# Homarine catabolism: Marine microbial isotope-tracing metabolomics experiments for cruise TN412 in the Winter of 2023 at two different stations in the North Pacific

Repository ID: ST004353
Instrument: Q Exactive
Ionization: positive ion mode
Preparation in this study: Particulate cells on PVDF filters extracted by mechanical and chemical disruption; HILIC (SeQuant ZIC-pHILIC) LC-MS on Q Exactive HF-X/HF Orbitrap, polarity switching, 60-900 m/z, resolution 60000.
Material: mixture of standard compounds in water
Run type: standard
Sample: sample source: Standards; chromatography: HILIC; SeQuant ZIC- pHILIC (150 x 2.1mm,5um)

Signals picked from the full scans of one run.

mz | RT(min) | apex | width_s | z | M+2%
241.059 | 0.90 | 5.6e4 | 93 | - | -
91.051 | 0.90 | 3.2e4 | 59 | - | -
112.062 | 0.90 | 3.0e4 | 14 | - | -
473.198 | 0.91 | 1.2e5 | 66 | - | -
270.038 | 0.91 | 5.4e4 | 42 | - | -
136.062 | 0.91 | 2.7e4 | 11 | - | -
139.988 | 0.93 | 4.0e4 | 39 | - | -
165.068 | 0.93 | 3.4e4 | 11 | - | -
65.027 | 0.93 | 2.7e4 | 6 | - | -
199.181 | 0.94 | 3.6e4 | 35 | - | -
215.164 | 0.94 | 3.1e4 | 6 | - | -
228.232 | 0.94 | 2.8e4 | 33 | - | -
60.056 | 0.94 | 2.6e4 | 6 | - | -
95.050 | 0.96 | 3.6e4 | 18 | - | -
384.358 | 0.96 | 3.5e4 | 32 | - | -
226.180 | 0.96 | 2.6e4 | 23 | - | -
122.071 | 0.97 | 1.5e5 | 4 | - | -
137.082 | 0.97 | 7.6e4 | 8 | - | -
108.057 | 0.97 | 3.3e4 | 6 | - | -
81.045 | 0.99 | 1.2e5 | 14 | - | -
140.082 | 0.99 | 1.2e5 | 5 | - | -
89.071 | 0.99 | 8.7e4 | 5 | - | -
128.082 | 0.99 | 6.6e4 | 14 | - | -
154.098 | 0.99 | 5.6e4 | 6 | - | -
142.098 | 0.99 | 4.7e4 | 13 | - | -
107.071 | 0.99 | 3.3e4 | 43 | - | -
104.037 | 0.99 | 2.9e4 | 19 | - | -
342.107 | 1.00 | 1.1e5 | 89 | - | -
91.030 | 1.00 | 9.0e4 | 73 | - | -
306.181 | 1.00 | 2.8e4 | 8 | - | -
153.139 | 1.02 | 4.1e4 | 111 | - | -
251.985 | 1.02 | 3.3e4 | 17 | - | -
285.181 | 1.02 | 3.1e4 | 19 | - | -
142.086 | 1.04 | 4.1e4 | 53 | - | -
343.295 | 1.05 | 4.8e4 | 18 | - | -
114.128 | 1.05 | 2.7e4 | 25 | - | -
135.102 | 1.05 | 2.7e4 | 7 | - | -
144.982 | 1.07 | 1.3e5 | 39 | - | -
149.117 | 1.07 | 3.1e4 | 10 | - | -
111.067 | 1.07 | 2.8e4 | 12 | - | -
97.085 | 1.07 | 2.7e4 | 32 | - | -
116.071 | 1.07 | 2.6e4 | 8 | - | -
93.041 | 1.08 | 7.2e4 | 43 | - | -
492.324 | 1.08 | 3.4e4 | 25 | - | -
708.511 | 1.10 | 3.3e4 | 14 | - | -
112.421 | 1.13 | 4.7e4 | 8 | - | -
184.889 | 1.13 | 2.5e4 | 7 | - | -
152.047 | 1.15 | 3.8e4 | 87 | - | -
112.051 | 1.18 | 4.5e4 | 26 | - | -
329.280 | 1.19 | 3.9e4 | 21 | - | -
218.211 | 1.21 | 2.6e4 | 13 | - | -
112.051 | 1.22 | 4.6e4 | 9 | - | -
239.149 | 1.22 | 2.9e4 | 12 | - | -
234.185 | 1.24 | 2.5e4 | 14 | - | -
593.177 | 1.25 | 9.2e4 | 9 | - | -
195.088 | 1.25 | 3.8e4 | 33 | - | -
324.217 | 1.25 | 3.0e4 | 18 | - | -
137.082 | 1.27 | 2.0e5 | 5 | - | -
84.056 | 1.27 | 1.9e5 | 4 | - | -
87.056 | 1.27 | 1.7e5 | 4 | - | -
113.071 | 1.27 | 1.7e5 | 4 | - | -
122.071 | 1.27 | 1.6e5 | 4 | - | -
117.066 | 1.27 | 1.6e5 | 4 | - | -
136.087 | 1.27 | 1.5e5 | 4 | - | -
127.087 | 1.27 | 1.5e5 | 4 | - | -
151.098 | 1.27 | 1.5e5 | 6 | - | -
102.067 | 1.27 | 1.4e5 | 4 | - | -
89.072 | 1.27 | 1.3e5 | 4 | - | -
81.045 | 1.27 | 1.2e5 | 98 | - | -
128.082 | 1.27 | 1.1e5 | 5 | - | -
564.143 | 1.27 | 1.1e5 | 12 | 1 | -
165.114 | 1.27 | 1.0e5 | 4 | - | -
126.066 | 1.27 | 1.0e5 | 4 | - | -
114.067 | 1.27 | 8.7e4 | 6 | - | -
152.082 | 1.27 | 7.6e4 | 7 | - | -
163.098 | 1.27 | 6.2e4 | 6 | - | -
141.102 | 1.27 | 6.0e4 | 7 | - | -
109.076 | 1.27 | 5.8e4 | 23 | - | -
69.045 | 1.27 | 5.1e4 | 11 | - | -
100.051 | 1.27 | 4.5e4 | 8 | - | -
129.066 | 1.27 | 4.4e4 | 17 | - | -
488.180 | 1.27 | 4.1e4 | 8 | - | -
157.097 | 1.27 | 3.9e4 | 8 | - | -
117.102 | 1.27 | 3.8e4 | 55 | - | -
103.051 | 1.27 | 3.6e4 | 7 | - | -
230.140 | 1.27 | 3.4e4 | 18 | - | -
100.040 | 1.27 | 2.9e4 | 10 | - | -
407.150 | 1.27 | 2.8e4 | 20 | - | -
166.046 | 1.27 | 2.8e4 | 18 | - | -
65.027 | 1.29 | 2.7e4 | 28 | - | -
540.374 | 1.30 | 4.0e4 | 10 | - | -
592.174 | 1.32 | 2.3e5 | 13 | - | -
460.269 | 1.32 | 5.6e4 | 41 | - | -
594.171 | 1.32 | 4.1e4 | 10 | - | -
383.217 | 1.33 | 3.9e4 | 10 | - | -
366.249 | 1.33 | 3.5e4 | 7 | - | -
107.061 | 1.35 | 2.9e4 | 21 | - | -
93.045 | 1.36 | 3.7e4 | 34 | - | -
381.110 | 1.36 | 2.6e4 | 12 | - | -
438.076 | 1.38 | 6.0e4 | 11 | - | -
